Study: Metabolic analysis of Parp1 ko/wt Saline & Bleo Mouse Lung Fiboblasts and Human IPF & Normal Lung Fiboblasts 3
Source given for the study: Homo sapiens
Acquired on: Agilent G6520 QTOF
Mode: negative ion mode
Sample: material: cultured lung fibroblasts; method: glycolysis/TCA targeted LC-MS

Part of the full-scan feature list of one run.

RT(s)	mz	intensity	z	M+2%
246	907.532	6.5e2	1	-
247	319.232	1.2e3	-	-
247	867.535	8.4e2	1	-
247	243.061	6.1e2	-	-
247	796.536	5.3e2	-	-
247	181.006	5.1e2	-	-
248	721.323	8.3e2	-	-
249	272.052	5.5e2	-	-
249	249.972	5.5e2	-	-
249	870.556	5.3e2	-	-
250	507.330	8.4e2	-	-
251	286.100	5.6e2	-	-
251	135.046	5.2e2	-	-
252	171.100	1.0e3	-	-
252	869.552	9.4e2	-	-
252	461.309	7.9e2	-	-
252	181.070	7.2e2	-	-
252	481.310	6.7e2	-	-
253	203.020	7.8e2	-	-
253	483.293	7.7e2	-	-
253	843.535	6.4e2	-	-
253	91.022	5.5e2	-	-
254	969.001	7.3e2	-	-
254	709.942	7.2e2	-	-
255	375.219	1.2e3	-	-
255	363.217	7.7e2	-	-
256	199.005	9.2e2	-	-
256	340.995	7.4e2	-	-
256	390.823	6.2e2	-	-
256	856.506	6.2e2	-	-
256	242.218	6.1e2	-	-
256	422.991	5.1e2	-	-
257	299.003	9.1e2	-	-
257	871.543	8.8e2	-	-
257	863.555	7.5e2	-	-
257	265.149	6.4e2	-	-
257	242.078	5.4e2	-	-
257	274.050	5.2e2	-	-
258	481.317	1.1e3	-	-
259	285.268	1.1e3	-	-
259	315.212	9.8e2	-	-
259	209.070	7.1e2	-	-
259	889.565	6.9e2	-	-
259	85.029	6.1e2	-	-
259	291.211	5.2e2	-	-
260	855.501	1.1e3	-	-
260	459.294	6.6e2	-	-
261	347.011	1.1e3	-	-
261	242.175	9.8e2	-	-
261	271.225	7.2e2	-	-
261	71.014	6.6e2	-	-
261	467.301	6.5e2	-	-
261	883.001	6.4e2	-	-
261	1177.235	6.2e2	-	-
261	225.077	5.2e2	-	-
262	142.024	5.5e2	-	-
263	858.973	6.3e2	-	-
263	433.281	6.2e2	-	-
263	831.500	5.7e2	-	-
264	293.181	8.9e2	-	-
264	271.084	8.3e2	-	-
264	240.062	7.0e2	-	-
264	161.043	6.3e2	-	-
264	248.043	5.9e2	-	-
265	297.241	9.5e2	-	-
265	1034.988	9.2e2	-	-
265	275.200	6.4e2	-	-
265	387.014	5.6e2	-	-
265	211.065	5.5e2	-	-
265	750.538	5.5e2	-	-
266	793.510	8.9e2	-	-
266	293.186	8.2e2	-	-
266	768.522	7.5e2	-	-
266	723.508	7.2e2	-	-
266	399.250	6.8e2	-	-
266	263.052	6.8e2	-	-
266	101.023	5.9e2	-	-
267	349.204	9.6e2	-	-
267	215.164	6.8e2	-	-
267	399.255	6.2e2	-	-
267	837.533	5.6e2	-	-
268	251.201	1.2e3	-	-
268	774.539	5.9e2	-	-
268	187.094	5.3e2	-	-
269	862.550	1.3e3	1	-
269	189.005	6.9e2	-	-
269	298.999	6.4e2	-	-
270	305.018	1.0e3	-	-
270	884.005	9.6e2	-	-
270	249.182	8.9e2	-	-
270	151.053	8.7e2	-	-
270	275.054	7.2e2	-	-
270	994.030	7.1e2	-	-
270	757.981	6.6e2	-	-
270	469.941	6.0e2	-	-
270	380.987	5.1e2	-	-
271	379.203	1.1e3	-	-
271	218.032	1.1e3	-	-
272	347.009	1.1e3	-	-
272	603.958	9.3e2	-	-
272	325.187	6.8e2	-	-
272	768.538	5.8e2	-	-
273	379.210	9.2e2	-	-
273	559.303	8.9e2	-	-
273	286.103	6.3e2	-	-
274	559.297	1.2e3	-	-
275	807.503	1.1e3	1	-
275	248.041	1.0e3	-	-
275	310.152	6.5e2	-	-
275	867.541	5.8e2	-	-
276	935.965	1.3e3	-	-
276	897.020	1.2e3	-	-
276	311.168	1.1e3	-	-
276	481.964	7.2e2	-	-
276	265.008	6.8e2	-	-
276	989.012	6.6e2	-	-
276	381.211	6.5e2	-	-
276	239.200	6.1e2	-	-
276	952.029	5.3e2	-	-
277	201.028	9.4e2	-	-
277	209.067	7.4e2	-	-
277	285.269	6.0e2	-	-
277	984.992	5.6e2	-	-
278	885.988	6.3e2	-	-
278	889.573	5.8e2	-	-
278	323.193	5.2e2	-	-
278	1080.010	5.1e2	-	-
279	239.063	7.9e2	-	-
279	828.978	5.8e2	-	-
280	280.977	8.1e2	-	-
280	328.237	5.8e2	-	-
281	176.989	1.0e3	-	-
281	533.285	8.5e2	-	-
281	768.529	8.2e2	-	-
281	177.042	6.8e2	-	-
281	968.997	6.5e2	-	-
282	357.929	1.3e3	-	-
282	305.015	1.1e3	-	-
282	150.932	9.2e2	-	-
282	766.522	7.9e2	-	-
282	982.280	7.1e2	-	-
282	345.009	6.4e2	-	-
282	1010.021	6.4e2	-	-
282	807.498	6.1e2	-	-
282	181.005	5.8e2	-	-
282	960.989	5.4e2	-	-
283	323.255	8.5e2	-	-
283	271.087	7.7e2	-	-
284	532.277	1.2e3	-	-
284	242.174	8.7e2	-	-
284	225.078	6.3e2	-	-
285	1006.977	5.5e2	-	-
286	358.211	8.0e2	-	-
286	166.031	6.8e2	-	-
286	380.993	5.3e2	-	-
286	267.232	5.3e2	-	-
287	177.037	7.6e2	-	-
287	209.068	6.5e2	-	-
288	322.243	7.4e2	-	-
289	269.240	9.9e2	-	-
290	529.259	1.2e3	1	-
290	766.530	6.5e2	-	-
291	318.214	9.4e2	-	-
291	1080.001	5.7e2	-	-
291	262.059	5.5e2	-	-
291	138.019	5.4e2	-	-
292	999.015	9.2e2	-	-
292	603.958	7.7e2	-	-
292	209.072	5.6e2	-	-
292	423.086	5.3e2	-	-
292	256.991	5.1e2	-	-
293	213.185	1.1e3	-	-
293	301.219	1.0e3	-	-
293	298.999	9.8e2	-	-
293	353.191	7.9e2	-	-
293	194.906	6.7e2	-	-
293	225.077	6.1e2	-	-
293	1036.067	5.8e2	-	-
293	280.974	5.3e2	-	-
294	254.218	8.8e2	-	-
296	984.143	5.4e2	-	-
297	299.201	9.7e2	-	-
297	345.086	6.2e2	-	-
298	340.988	6.1e2	-	-
298	479.227	5.7e2	-	-
298	380.996	5.4e2	-	-
299	132.900	7.4e2	-	-
299	275.049	6.6e2	-	-
299	335.226	6.3e2	-	-
300	858.976	5.2e2	-	-
301	297.239	8.5e2	-	-
301	417.072	8.2e2	-	-
301	208.932	7.0e2	-	-
301	301.214	6.1e2	-	-
301	187.095	5.5e2	-	-
302	209.069	6.0e2	-	-
303	331.204	1.3e3	-	-
303	177.040	9.9e2	-	-
303	189.993	8.5e2	-	-
304	282.248	8.5e2	-	-
